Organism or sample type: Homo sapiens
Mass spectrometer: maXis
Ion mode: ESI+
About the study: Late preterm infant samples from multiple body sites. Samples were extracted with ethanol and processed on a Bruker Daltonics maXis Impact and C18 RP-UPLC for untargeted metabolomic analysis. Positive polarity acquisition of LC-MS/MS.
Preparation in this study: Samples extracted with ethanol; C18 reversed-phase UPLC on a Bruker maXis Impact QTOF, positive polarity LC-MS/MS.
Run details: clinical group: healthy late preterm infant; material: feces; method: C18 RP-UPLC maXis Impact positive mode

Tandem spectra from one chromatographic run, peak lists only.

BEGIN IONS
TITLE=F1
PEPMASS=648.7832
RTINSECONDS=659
117.0907 244
155.0787 80
174.0730 164
175.0698 99
175.1338 125
203.0935 109
204.0912 97
209.0323 103
232.1160 190
249.0616 93
261.1368 148
262.1354 91
307.1011 79
337.1055 299
365.1470 104
371.2433 95
389.2573 135
409.2683 88
423.1894 74
438.2902 99
447.2956 190
467.3131 148
481.2299 88
496.3363 114
505.3389 178
563.3788 222
621.4213 164
648.7827 999
END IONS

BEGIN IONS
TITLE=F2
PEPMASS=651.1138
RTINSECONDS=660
155.0788 69
174.0732 137
203.0957 100
209.0346 61
232.1152 110
247.0507 60
249.0630 102
251.0594 62
261.1365 86
307.1030 60
337.1075 249
338.1088 53
365.1501 81
389.2517 58
423.1891 50
447.2982 83
481.2343 66
505.3409 95
539.2783 62
563.3787 103
597.3157 109
621.4219 106
622.4185 55
648.1124 897
648.4464 999
648.7811 646
649.1133 285
649.4526 110
END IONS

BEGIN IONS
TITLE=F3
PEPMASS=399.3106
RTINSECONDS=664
88.0761 39
102.0939 40
115.9647 60
133.9733 33
135.1207 38
147.1182 45
159.1188 36
161.1352 28
247.9305 26
396.4229 393
397.4256 252
399.3111 999
END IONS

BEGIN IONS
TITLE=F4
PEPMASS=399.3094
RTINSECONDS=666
115.9631 35
116.9768 27
119.0833 34
133.9716 26
396.4255 241
397.3870 44
397.4276 123
399.3103 999
END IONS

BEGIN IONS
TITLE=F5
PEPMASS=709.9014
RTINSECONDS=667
133.0862 102
144.0800 53
147.0480 86
188.1038 46
359.0273 48
365.1392 850
366.1440 166
375.1984 61
569.2754 41
570.2730 39
709.8962 999
END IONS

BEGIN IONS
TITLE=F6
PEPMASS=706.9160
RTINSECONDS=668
89.0603 99
133.0894 125
145.0697 68
147.0473 70
177.1160 87
189.0924 48
191.0784 69
331.1734 65
365.1364 999
366.1405 163
569.2569 57
END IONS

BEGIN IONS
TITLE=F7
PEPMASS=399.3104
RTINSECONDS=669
95.0843 25
115.9640 52
117.9599 34
149.9870 31
223.0097 25
241.0220 43
297.0499 36
396.4217 142
397.2946 26
397.4280 86
399.3109 999
END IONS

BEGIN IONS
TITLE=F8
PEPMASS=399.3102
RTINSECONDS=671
115.9660 56
116.9733 47
131.9729 29
133.9758 42
223.0117 33
241.0196 35
297.0471 87
396.4239 118
397.4295 31
399.3108 999
END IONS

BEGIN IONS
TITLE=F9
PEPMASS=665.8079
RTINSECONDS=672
117.0916 969
157.1059 335
157.1215 297
174.0736 360
175.1336 564
186.1254 305
215.1436 269
232.1154 355
233.1762 305
313.1969 345
351.2266 288
371.2443 347
380.2458 500
389.2521 601
390.2557 274
409.2677 577
438.2892 754
438.7921 408
447.2943 999
467.3103 750
496.3346 409
496.8373 336
505.3364 860
525.3566 307
563.3793 769
564.3825 293
621.4238 708
622.4205 370
END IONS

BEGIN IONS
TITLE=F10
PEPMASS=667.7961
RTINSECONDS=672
99.0810 36
117.0920 76
155.0795 36
157.1048 36
174.0727 45
175.1345 56
232.1148 42
233.1764 38
313.2007 58
331.2094 33
380.2481 67
389.2527 90
409.2705 70
438.2905 106
438.7904 33
447.2941 112
467.3105 77
467.8117 36
496.3305 57
505.3370 99
506.3421 36
525.3558 43
563.3779 72
564.3826 33
621.4232 86
665.3705 69
665.8688 90
667.7942 999
END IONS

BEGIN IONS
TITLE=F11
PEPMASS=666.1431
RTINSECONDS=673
117.0919 687
155.0796 361
174.0720 490
175.1336 695
186.1257 363
203.0946 407
232.1159 358
233.1775 408
261.1379 271
351.2265 255
371.2451 285
380.2489 419
389.2544 682
409.2697 639
409.7700 371
438.2917 628
438.7924 327
447.2953 999
448.2985 301
467.3147 497
496.3325 440
496.8365 357
505.3370 970
506.3425 273
525.3567 303
563.3764 617
621.4220 851
622.4286 305
END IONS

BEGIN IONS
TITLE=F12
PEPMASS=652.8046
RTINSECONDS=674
87.0438 110
99.0813 121
108.0867 320
115.0758 242
117.0914 365
137.1073 185
157.1253 192
166.1310 163
175.1337 323
195.1481 115
233.1767 270
244.1693 58
255.1574 64
273.1842 62
313.2000 81
331.2074 55
337.0362 49
337.1061 999
338.1148 152
339.1138 46
389.2572 110
447.2968 141
448.2964 61
505.3382 157
506.3360 64
563.3802 149
564.3774 70
621.4229 113
END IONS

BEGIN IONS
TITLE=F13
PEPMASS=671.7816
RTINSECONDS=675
174.0731 247
175.0710 123
203.0934 208
204.0949 95
209.0345 96
232.1145 175
247.0453 118
249.0630 204
261.1348 119
262.1372 87
305.0911 73
307.1056 170
365.1473 110
389.2537 84
423.1914 129
447.2912 103
481.2317 116
505.3356 102
539.2739 76
563.3812 149
597.3166 142
621.4219 153
655.3542 78
667.7886 193
668.1282 999
668.4635 827
668.7981 353
669.1349 115
END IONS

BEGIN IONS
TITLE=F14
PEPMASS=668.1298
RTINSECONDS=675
99.0820 56
117.0917 82
174.0728 76
175.1333 89
186.1247 60
233.1745 50
261.1364 50
313.2004 54
331.2106 52
351.2283 49
380.2507 83
389.2520 132
409.2693 110
409.7701 61
438.2891 145
438.7919 49
447.2944 166
467.3096 97
467.8114 53
496.3324 84
505.3376 148
525.3544 72
554.3781 49
563.3816 145
621.4190 133
665.3642 69
665.8671 105
668.1283 999
END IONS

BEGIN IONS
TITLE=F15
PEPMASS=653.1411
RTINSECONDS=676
79.0659 68
81.0317 51
87.0424 169
99.0821 108
108.0863 480
115.0731 65
117.0919 308
137.1085 177
157.1210 200
159.1401 73
166.1300 81
175.1342 334
186.1235 72
195.1488 73
215.1454 67
233.1744 143
313.1978 61
331.2137 71
337.1064 999
338.1087 239
371.2413 57
389.2521 112
447.2898 141
448.2993 63
505.3357 118
563.3737 122
621.4197 111
622.4231 49
END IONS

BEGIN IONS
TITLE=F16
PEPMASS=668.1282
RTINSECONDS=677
117.0919 124
174.0732 64
175.1332 110
186.1240 76
203.0946 61
232.1162 58
233.1777 60
331.2105 64
351.2281 58
371.2481 62
380.2506 88
389.2532 170
409.2688 147
438.2885 140
438.7964 80
447.2967 170
467.3131 113
496.3326 95
505.3364 166
506.3398 62
525.3530 85
563.3787 166
621.4218 127
622.4232 61
665.3730 91
665.8688 79
666.3677 73
668.1277 999
END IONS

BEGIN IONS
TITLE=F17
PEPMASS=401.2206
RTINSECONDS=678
116.9713 63
117.9611 53
147.1164 264
191.1439 126
208.0425 59
223.0149 86
230.0611 100
246.0910 78
248.0731 288
264.1033 286
265.1068 108
266.0986 75
271.1099 175
274.0999 58
299.0426 63
325.1536 78
325.6502 112
329.0448 63
344.6634 161
345.1680 80
345.6639 106
352.6824 999
353.1827 458
353.6798 416
354.1818 201
354.6778 113
399.2444 62
399.3109 728
END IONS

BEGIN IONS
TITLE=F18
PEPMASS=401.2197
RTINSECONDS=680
116.9725 59
147.1174 283
191.1441 229
208.0419 113
210.0354 59
223.0122 59
230.0624 68
246.0919 103
248.0716 268
249.0769 66
250.0654 174
264.1019 258
265.1060 60
266.0988 154
271.1099 168
278.0801 61
291.0804 66
324.6520 165
325.1520 104
328.0366 53
344.6625 140
345.6654 73
352.6805 999
353.1825 469
353.6791 392
354.1830 152
354.6797 163
399.3074 424
END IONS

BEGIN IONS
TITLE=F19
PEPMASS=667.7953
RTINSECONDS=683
99.0812 40
117.0906 69
157.1051 49
174.0757 32
175.1312 38
233.1729 36
351.2256 36
371.2399 45
380.2467 84
389.2509 99
409.2675 61
438.2952 73
438.7968 44
447.2943 121
467.3109 87
495.2654 45
496.2715 69
496.3300 73
505.3371 104
552.3374 75
563.3817 123
564.3857 32
608.3902 33
621.4222 71
622.4187 39
665.3737 66
665.8728 96
667.7939 999
END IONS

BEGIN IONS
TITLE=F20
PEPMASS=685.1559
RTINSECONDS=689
99.0806 353
115.0761 502
117.0921 802
157.1037 286
157.1205 362
175.1330 644
232.1150 280
233.1744 408
249.0636 296
380.2512 307
389.2565 684
409.2650 739
409.7711 449
438.2918 999
438.7920 608
447.2964 944
448.2980 332
467.3103 394
467.8147 319
496.3291 659
505.3374 804
525.3500 364
563.3792 694
583.3976 387
621.4219 783
622.4168 303
679.4625 781
680.4651 478
END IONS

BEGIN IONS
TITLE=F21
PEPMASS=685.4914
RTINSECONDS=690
81.0313 300
117.0918 597
174.0752 302
175.1333 488
186.1242 251
232.1142 300
233.1746 391
313.1994 266
371.2448 340
380.2495 350
380.7497 382
389.2518 738
390.2579 271
409.2684 530
438.2923 626
447.2919 902
448.2948 240
467.3103 468
467.8128 316
496.3338 342
496.8339 254
505.3364 657
525.3539 334
563.3768 525
621.4218 670
622.4198 343
679.4618 999
680.4672 245
END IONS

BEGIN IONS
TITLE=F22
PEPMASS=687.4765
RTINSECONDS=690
99.0811 51
117.0909 73
175.1331 66
186.1260 55
261.1384 50
273.1855 48
307.1066 49
331.2072 74
380.2471 133
380.7466 57
389.2565 116
409.2710 134
438.2911 135
438.7924 65
447.2956 134
448.2985 70
467.3111 78
496.3269 73
496.8324 49
505.3390 97
525.3531 78
554.3717 55
563.3795 121
621.4228 115
622.4274 50
679.4625 112
680.4724 51
687.4780 999
END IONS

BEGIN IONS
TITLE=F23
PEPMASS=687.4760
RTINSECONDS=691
117.0910 106
157.1057 54
174.0742 61
175.1356 84
186.1251 47
232.1169 63
233.1776 40
313.1997 41
331.2117 69
380.2485 68
389.2524 105
409.2685 114
409.7710 59
438.2898 128
447.2957 157
467.3076 122
467.8161 65
496.3355 136
496.8340 62
505.3380 112
525.3568 93
554.3665 56
563.3798 128
621.4211 133
622.4272 65
679.4612 139
680.4639 46
687.4728 999
END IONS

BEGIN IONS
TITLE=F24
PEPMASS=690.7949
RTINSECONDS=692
99.0830 37
155.0801 45
174.0708 72
175.0699 52
203.0962 50
232.1149 89
247.0499 39
249.0616 36
261.1365 44
290.1565 38
305.0923 37
307.1079 47
309.1062 37
365.1500 54
481.2310 43
505.3352 46
563.3843 65
597.3187 37
599.3160 38
621.4240 84
679.4601 54
686.8109 102
687.1410 999
687.3946 37
687.4764 914
687.8128 629
688.1448 210
688.4845 92
END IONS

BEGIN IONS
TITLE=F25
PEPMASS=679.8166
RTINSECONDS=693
108.0858 83
115.0766 76
117.0924 225
157.1037 109
157.1233 132
175.1336 181
233.1741 136
331.2097 72
337.1053 417
351.2305 105
365.1373 999
366.1416 244
371.2414 109
380.2472 151
389.2510 188
409.2703 215
409.7678 76
438.2893 204
438.7896 122
447.2949 210
448.2951 88
467.3112 126
496.3292 127
505.3371 285
525.3579 90
554.3752 130
563.3779 267
621.4161 136
END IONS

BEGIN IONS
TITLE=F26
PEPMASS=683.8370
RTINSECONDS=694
117.0926 926
157.1235 470
175.1346 761
186.1229 534
233.1747 567
313.1992 738
331.2111 492
365.1373 456
366.1382 379
371.2439 390
380.2495 444
389.2531 821
409.2684 999
409.7689 482
438.2885 857
438.7920 465
447.2938 866
467.3129 606
467.8115 538
496.3298 560
505.3363 942
525.3552 435
554.3840 384
563.3766 745
564.3802 374
621.4238 865
679.4608 850
680.4672 657
END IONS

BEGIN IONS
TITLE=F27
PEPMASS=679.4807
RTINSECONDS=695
81.0336 86
108.0857 83
117.0911 163
157.1240 106
175.1319 207
186.1250 113
215.1458 88
233.1733 84
337.1082 601
351.2248 89
365.1382 999
366.1417 285
371.2367 81
380.2492 113
380.7509 83
389.2562 196
409.2690 240
409.7743 92
438.2907 311
447.2970 359
467.3173 182
496.8351 129
505.3372 277
525.3553 116
554.3673 82
563.3817 99
564.3882 100
621.4230 164
END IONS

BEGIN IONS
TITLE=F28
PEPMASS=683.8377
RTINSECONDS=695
117.0916 501
157.1181 229
175.1334 358
186.1280 241
233.1754 286
351.2265 359
366.1408 214
371.2417 238
380.2473 572
380.7521 249
389.2504 670
409.2679 509
409.7696 296
438.2902 487
447.2953 999
467.3119 638
467.8129 247
496.3322 383
496.8353 307
505.3409 608
525.3615 313
525.8522 281
554.3730 282
563.3802 604
583.4006 226
621.4185 501
679.4638 683
680.4734 302
END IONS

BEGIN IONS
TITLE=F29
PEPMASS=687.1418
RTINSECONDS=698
99.0810 36
117.0914 60
175.1354 51
186.1250 50
232.1148 30
233.1766 31
249.0637 29
313.2005 37
331.2084 33
380.2470 46
389.2517 90
409.2682 79
438.2915 65
438.7932 41
447.2946 106
467.3101 68
496.3354 69
496.8320 34
505.3347 92
506.3420 38
525.3597 39
554.3736 42
563.3808 93
621.4258 92
622.4272 33
679.4671 101
680.4716 46
687.1418 999
END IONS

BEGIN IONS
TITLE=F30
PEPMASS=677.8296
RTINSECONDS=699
117.0912 107
157.1210 82
175.1331 98
186.1253 71
233.1785 53
337.1057 396
338.1061 123
351.2271 60
365.1383 999
366.1407 241
380.2483 102
380.7536 50
389.2539 104
409.2739 93
409.7722 88
438.2895 107
447.2943 172
448.2956 49
466.3050 48
467.3083 77
496.3288 87
496.8314 52
505.3373 108
525.3528 68
554.3782 52
554.8743 84
563.3751 58
621.4206 62
END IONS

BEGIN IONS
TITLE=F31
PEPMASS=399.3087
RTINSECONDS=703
109.1019 43
115.9638 67
133.1011 44
147.1192 118
159.1193 68
161.1320 49
163.1494 35
175.1505 42
297.0494 50
397.2914 59
399.3100 999
END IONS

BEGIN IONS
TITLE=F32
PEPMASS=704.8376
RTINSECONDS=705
81.0315 81
115.0768 75
117.0919 112
133.0835 82
157.1076 108
175.1358 129
186.1275 89
291.1545 74
365.1378 999
366.1411 128
380.7520 151
389.2510 183
409.2717 148
437.7787 75
438.2890 195
445.2888 82
447.2885 155
467.3091 214
496.8212 95
505.3445 133
525.3482 208
525.8615 73
554.3683 85
563.3724 155
621.4201 147
679.4633 92
702.3813 259
702.8751 347
END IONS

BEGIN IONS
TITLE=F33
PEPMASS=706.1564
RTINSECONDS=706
115.0760 49
117.0917 94
174.0720 50
175.1340 49
233.1754 58
313.2023 66
351.2268 55
365.1356 500
366.1407 88
371.2371 53
380.2448 76
389.2571 94
409.2695 58
429.2870 45
438.2919 106
447.3002 79
467.3130 104
467.8157 54
505.3384 87
506.3458 51
525.3500 77
554.3809 49
563.3812 93
621.4202 80
679.4630 127
702.8846 62
703.3840 67
706.1526 999
END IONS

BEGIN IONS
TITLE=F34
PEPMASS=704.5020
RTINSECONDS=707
99.0806 164
117.0920 293
175.1335 171
233.1724 188
313.1990 82
351.2321 110
365.1384 999
366.1433 170
380.2480 111
389.2521 182
409.2686 150
409.7732 102
438.2895 200
438.7914 115
447.2938 243
467.3136 169
467.8142 138
487.3214 141
496.3310 208
505.3374 191
525.3552 105
525.8530 83
554.8733 106
563.3755 212
621.4203 190
679.4635 157
702.3821 141
702.8731 247
END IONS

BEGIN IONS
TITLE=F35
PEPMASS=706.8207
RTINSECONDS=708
115.0761 44
117.0908 57
175.1335 103
186.1270 47
233.1755 50
313.2005 46
351.2281 45
365.1357 427
366.1413 67
380.2475 94
389.2468 79
409.2688 96
409.7740 88
438.2924 111
447.2928 105
448.2976 56
467.3120 101
467.8159 74
496.3361 142
505.3395 66
525.3535 68
554.3737 47
563.3749 55
564.3824 44
621.4284 86
679.4700 128
703.3848 60
706.8236 999
END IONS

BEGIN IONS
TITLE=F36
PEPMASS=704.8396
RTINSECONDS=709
117.0910 179
175.1340 134
186.1253 122
313.1975 109
331.2121 153
351.2265 111
365.1373 999
366.1417 173
380.2493 125
380.7509 97
389.2524 165
409.2695 230
409.7748 109
438.2891 220
438.7952 193
447.2935 217
467.3139 183
467.8121 188
496.3307 166
505.3366 303
525.3513 198
554.3791 164
563.3758 157
612.9227 102
621.4252 240
679.4611 243
680.4609 103
702.8792 137
END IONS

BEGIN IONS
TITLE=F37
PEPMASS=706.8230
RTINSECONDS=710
117.0907 71
157.1047 46
175.1341 59
186.1244 69
233.1715 41
351.2291 42
365.1373 354
366.1438 75
380.2484 91
380.7486 41
389.2546 88
409.2680 118
409.7660 69
438.2908 152
447.2912 94
448.2979 39
467.3115 74
467.8139 55
496.3304 75
505.3362 75
525.3563 49
554.3772 58
563.3820 57
621.4194 102
622.4221 44
679.4678 75
680.4680 40
706.8232 999
END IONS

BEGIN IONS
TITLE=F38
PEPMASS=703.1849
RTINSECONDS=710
117.0917 592
157.1240 295
186.1229 255
233.1774 244
313.1999 207
331.2103 187
351.2249 262
365.1385 999
380.2478 562
380.7468 180
389.2523 260
409.2657 302
409.7717 328
438.2908 564
438.7906 484
447.2951 683
448.2976 176
467.3088 559
467.8134 294
496.3401 275
496.8353 251
505.3351 476
525.3538 369
554.3748 251
563.3812 457
583.3940 220
621.4196 276
679.4600 351
END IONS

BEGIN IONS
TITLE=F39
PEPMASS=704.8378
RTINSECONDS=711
117.0927 385
157.1225 206
175.1341 287
186.1246 211
233.1773 154
313.1959 235
351.2248 195
365.1384 999
366.1402 265
380.2472 360
389.2505 210
390.2558 154
409.2672 459
409.7701 187
438.2900 482
438.7950 228
447.2928 567
467.3080 333
467.8130 168
496.3357 419
496.8331 205
505.3365 237
525.3527 196
554.3716 225
563.3793 400
621.4201 372
679.4627 290
680.4543 192
END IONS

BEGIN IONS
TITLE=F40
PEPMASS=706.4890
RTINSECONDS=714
99.0816 23
117.0924 40
157.1026 27
175.1338 34
233.1736 23
351.2350 34
365.1364 185
366.1427 47
380.2466 57
389.2546 31
409.2683 64
409.7673 30
438.2899 66
438.7914 43
447.2928 70
467.3133 57
467.8142 47
496.3304 59
505.3351 56
525.3474 60
525.8583 25
563.3781 55
621.4217 68
622.4249 31
679.4628 77
702.8751 24
703.3760 37
706.4877 999
END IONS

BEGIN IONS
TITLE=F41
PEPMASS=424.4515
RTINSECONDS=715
97.1013 32
134.9806 31
152.9949 154
162.9790 144
180.9902 362
198.9983 45
424.4516 999
END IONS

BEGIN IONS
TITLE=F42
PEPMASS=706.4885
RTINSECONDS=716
117.0910 44
157.1060 27
175.1330 38
186.1243 32
331.2116 28
365.1360 173
366.1423 43
380.2462 53
389.2492 50
409.2667 89
409.7747 29
438.2927 57
438.7892 41
447.2935 64
467.3115 56
467.8103 31
496.3284 53
496.8293 36
505.3365 69
525.3500 34
563.3774 37
583.3937 25
621.4195 47
679.4650 77
680.4683 32
702.8792 38
703.3784 67
706.4863 999
END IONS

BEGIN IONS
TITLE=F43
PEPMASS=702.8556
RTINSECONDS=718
117.0903 630
157.1040 458
175.1340 681
186.1231 672
233.1752 405
244.1674 293
313.1971 309
331.2100 349
351.2285 384
365.1383 999
380.2487 662
389.2502 697
409.2683 757
438.2898 819
438.7920 510
447.2954 983
467.3096 852
467.8101 542
496.3314 879
496.8305 344
505.3357 777
525.3531 915
525.8560 319
554.3747 683
563.3748 593
621.4214 650
622.4181 314
679.4624 756
END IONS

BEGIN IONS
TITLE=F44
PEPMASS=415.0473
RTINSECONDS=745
105.0331 367
106.0390 18
149.0598 999
150.0628 115
150.9837 134
168.9949 51
177.0003 34
192.9783 25
194.9713 57
195.0116 104
197.0132 17
212.9839 120
220.9869 16
230.9926 44
238.9997 209
240.0045 32
257.0074 23
265.0138 52
266.9951 17
281.0310 16
283.0251 230
284.0294 42
415.0529 18
END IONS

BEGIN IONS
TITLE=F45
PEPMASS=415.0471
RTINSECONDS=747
105.0332 387
106.0393 19
149.0597 999
150.0634 121
150.9835 148
151.0676 22
168.9929 34
176.9942 29
194.9721 20
195.0101 75
197.0116 19
212.9840 123
213.0213 19
215.0204 31
220.9910 20
230.9948 73
239.0002 174
265.0147 53
266.9914 26
283.0258 287
284.0273 41
371.0482 33
415.0482 35
END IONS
